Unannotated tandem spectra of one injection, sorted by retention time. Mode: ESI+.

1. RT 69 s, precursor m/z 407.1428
| Product m/z | Rel. Int. |
| ---: | ---: |
| 115.039 | 5 |
| 160.042 | 14 |
| 188.070 | 33 |
| 227.079 | 100 |

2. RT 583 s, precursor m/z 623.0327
| Product m/z | Rel. Int. |
| ---: | ---: |
| 282.280 | 100 |
| 393.971 | 21 |
| 455.988 | 19 |
| 540.007 | 32 |

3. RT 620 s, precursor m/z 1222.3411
| Product m/z | Rel. Int. |
| ---: | ---: |
| 441.164 | 8 |
| 1219.775 | 5 |
| 1222.341 | 100 |

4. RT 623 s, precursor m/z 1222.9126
| Product m/z | Rel. Int. |
| ---: | ---: |
| 441.160 | 100 |
| 1219.764 | 65 |

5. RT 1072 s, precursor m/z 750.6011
| Product m/z | Rel. Int. |
| ---: | ---: |
| 184.073 | 31 |
| 301.142 | 14 |
| 413.266 | 100 |
| 748.608 | 4 |

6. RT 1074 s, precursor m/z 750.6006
| Product m/z | Rel. Int. |
| ---: | ---: |
| 86.095 | 3 |
| 184.073 | 30 |
| 301.141 | 14 |
| 413.266 | 100 |

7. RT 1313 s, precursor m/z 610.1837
| Product m/z | Rel. Int. |
| ---: | ---: |
| 73.045 | 100 |
| 147.065 | 42 |
| 149.045 | 40 |
| 167.056 | 8 |
| 221.085 | 65 |
| 239.096 | 35 |
| 267.000 | 49 |
| 281.051 | 41 |
| 285.011 | 47 |
| 299.062 | 33 |
| 326.967 | 6 |
| 344.978 | 8 |
| 355.071 | 88 |
| 371.101 | 4 |
| 400.986 | 15 |
| 418.996 | 8 |
| 577.126 | 6 |
| 610.184 | 64 |

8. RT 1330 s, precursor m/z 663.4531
| Product m/z | Rel. Int. |
| ---: | ---: |
| 327.076 | 5 |
| 383.141 | 21 |
| 439.203 | 74 |
| 495.266 | 100 |
| 551.328 | 10 |
| 607.390 | 20 |
| 663.451 | 91 |

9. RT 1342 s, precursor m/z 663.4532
| Product m/z | Rel. Int. |
| ---: | ---: |
| 327.079 | 5 |
| 383.142 | 25 |
| 439.204 | 68 |
| 495.266 | 100 |
| 551.329 | 12 |
| 607.391 | 18 |
| 663.453 | 74 |

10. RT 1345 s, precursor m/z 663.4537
| Product m/z | Rel. Int. |
| ---: | ---: |
| 307.111 | 4 |
| 383.140 | 22 |
| 439.203 | 71 |
| 495.266 | 100 |
| 551.329 | 13 |
| 607.391 | 19 |
| 663.452 | 86 |

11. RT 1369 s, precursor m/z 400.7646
| Product m/z | Rel. Int. |
| ---: | ---: |
| 86.096 | 22 |
| 184.073 | 100 |
| 264.270 | 5 |
| 371.247 | 18 |
| 380.249 | 16 |
| 381.252 | 9 |
| 389.257 | 19 |

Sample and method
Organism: Mus musculus
Acquired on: impact II
Study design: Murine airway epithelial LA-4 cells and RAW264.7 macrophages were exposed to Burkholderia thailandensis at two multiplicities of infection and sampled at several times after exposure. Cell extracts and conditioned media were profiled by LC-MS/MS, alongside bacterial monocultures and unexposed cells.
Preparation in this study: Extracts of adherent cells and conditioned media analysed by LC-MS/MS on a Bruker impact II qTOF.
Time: 24 h post exposure
Material: cells
Treatment: exposed to B. thailandensis
Dose: MOI 20
Strain: RAW264.7
Study: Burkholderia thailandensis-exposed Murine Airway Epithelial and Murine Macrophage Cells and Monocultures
